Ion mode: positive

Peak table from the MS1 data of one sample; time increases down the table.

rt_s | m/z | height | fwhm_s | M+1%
200 | 174.039 | 4.3e1 | 3 | -
200 | 396.149 | 4.3e1 | 3 | -
200 | 798.144 | 4.2e1 | 4 | -
200 | 1366.212 | 3.8e1 | 4 | -
200 | 895.219 | 3.7e1 | 3 | -
201 | 371.113 | 1.3e2 | 3 | -
201 | 209.061 | 1.3e2 | 4 | -
201 | 753.095 | 1.1e2 | 5 | -
201 | 449.071 | 1.1e2 | 4 | 40
201 | 1265.264 | 8.1e1 | 3 | 69
201 | 179.113 | 8.0e1 | 3 | -
201 | 131.071 | 7.3e1 | 3 | -
201 | 401.106 | 6.9e1 | 4 | -
201 | 897.135 | 6.2e1 | 3 | -
201 | 1011.197 | 6.1e1 | 4 | -
201 | 352.088 | 5.1e1 | 3 | -
201 | 898.153 | 5.0e1 | 4 | -
201 | 915.144 | 4.3e1 | 2 | -
201 | 737.220 | 1.1e2 | 3 | 41
201 | 368.109 | 8.5e1 | 4 | -
201 | 336.116 | 8.2e1 | 3 | -
201 | 871.103 | 7.5e1 | 4 | -
201 | 239.053 | 5.4e1 | 5 | -
201 | 351.106 | 4.9e1 | 7 | -
201 | 951.052 | 4.3e1 | 4 | 73
201 | 391.093 | 3.8e1 | 5 | -
202 | 506.998 | 4.5e1 | 3 | -
202 | 391.098 | 3.9e1 | 4 | -
202 | 393.078 | 6.5e1 | 6 | -
202 | 259.125 | 4.9e1 | 3 | -
202 | 234.097 | 4.2e1 | 3 | -
203 | 193.051 | 4.2e1 | 4 | -
205 | 208.070 | 9.3e1 | 3 | -
205 | 354.009 | 8.9e1 | 4 | -
205 | 341.136 | 7.7e1 | 2 | -
205 | 425.089 | 7.5e1 | 2 | -
205 | 141.962 | 7.2e1 | 4 | -
205 | 411.091 | 7.1e1 | 3 | -
205 | 409.115 | 4.4e1 | 3 | -
206 | 441.052 | 7.6e1 | 4 | -
206 | 125.025 | 5.5e1 | 3 | -
208 | 154.992 | 3.8e1 | 5 | -
212 | 186.959 | 7.5e1 | 12 | -
213 | 158.004 | 9.2e1 | 28 | -
213 | 611.167 | 6.4e1 | 4 | -
213 | 154.989 | 3.9e1 | 8 | -
213 | 307.091 | 3.9e1 | 4 | -
214 | 554.151 | 8.2e1 | 3 | -
215 | 141.961 | 9.5e1 | 24 | -
216 | 130.968 | 1.1e2 | 26 | -
216 | 186.958 | 8.8e1 | 15 | -
217 | 539.133 | 9.9e1 | 3 | -
220 | 546.145 | 4.4e1 | 3 | -
220 | 340.126 | 3.9e1 | 3 | -
221 | 219.106 | 9.3e1 | 2 | -
221 | 102.015 | 4.0e1 | 24 | -
221 | 125.024 | 9.9e1 | 3 | -
221 | 386.123 | 6.8e1 | 3 | -
223 | 207.067 | 1.2e2 | 7 | -
224 | 773.221 | 1.2e2 | 3 | -
224 | 409.035 | 9.5e1 | 3 | -
224 | 648.078 | 9.5e1 | 3 | -
224 | 649.090 | 8.7e1 | 2 | -
224 | 154.990 | 3.9e1 | 5 | -
224 | 194.069 | 1.2e2 | 3 | -
224 | 356.121 | 1.1e2 | 3 | -
224 | 835.161 | 5.2e1 | 3 | -
224 | 579.178 | 4.1e1 | 4 | -
225 | 479.995 | 6.3e1 | 3 | -
225 | 1138.312 | 6.0e1 | 8 | -
225 | 105.071 | 4.3e1 | 3 | -
225 | 372.113 | 4.3e1 | 3 | -
225 | 400.015 | 3.9e1 | 3 | -
227 | 161.062 | 3.7e1 | 4 | -
228 | 521.203 | 1.3e2 | 3 | -
228 | 633.260 | 4.7e1 | 3 | -
229 | 859.324 | 4.7e1 | 3 | -
229 | 811.217 | 1.1e2 | 3 | -
229 | 602.095 | 1.0e2 | 3 | -
229 | 373.127 | 6.7e1 | 6 | -
229 | 1058.259 | 6.5e1 | 2 | -
229 | 174.970 | 6.3e1 | 5 | -
229 | 328.033 | 5.8e1 | 4 | -
229 | 1343.369 | 4.6e1 | 3 | -
229 | 388.253 | 4.4e1 | 3 | -
230 | 993.270 | 1.2e2 | 2 | 82
230 | 609.150 | 1.1e2 | 2 | 53
230 | 414.084 | 1.1e2 | 3 | -
230 | 1186.841 | 7.4e1 | 2 | -
230 | 599.164 | 6.7e1 | 3 | 59
230 | 145.051 | 5.0e1 | 3 | -
230 | 349.075 | 3.7e1 | 2 | -
230 | 488.066 | 3.7e1 | 4 | -
231 | 918.138 | 6.9e1 | 3 | -
231 | 923.127 | 5.6e1 | 3 | -
231 | 739.214 | 4.7e1 | 3 | -
232 | 479.082 | 9.3e1 | 3 | -
232 | 398.119 | 9.2e1 | 3 | -
232 | 784.233 | 4.2e1 | 4 | -
232 | 319.148 | 1.3e2 | 2 | -
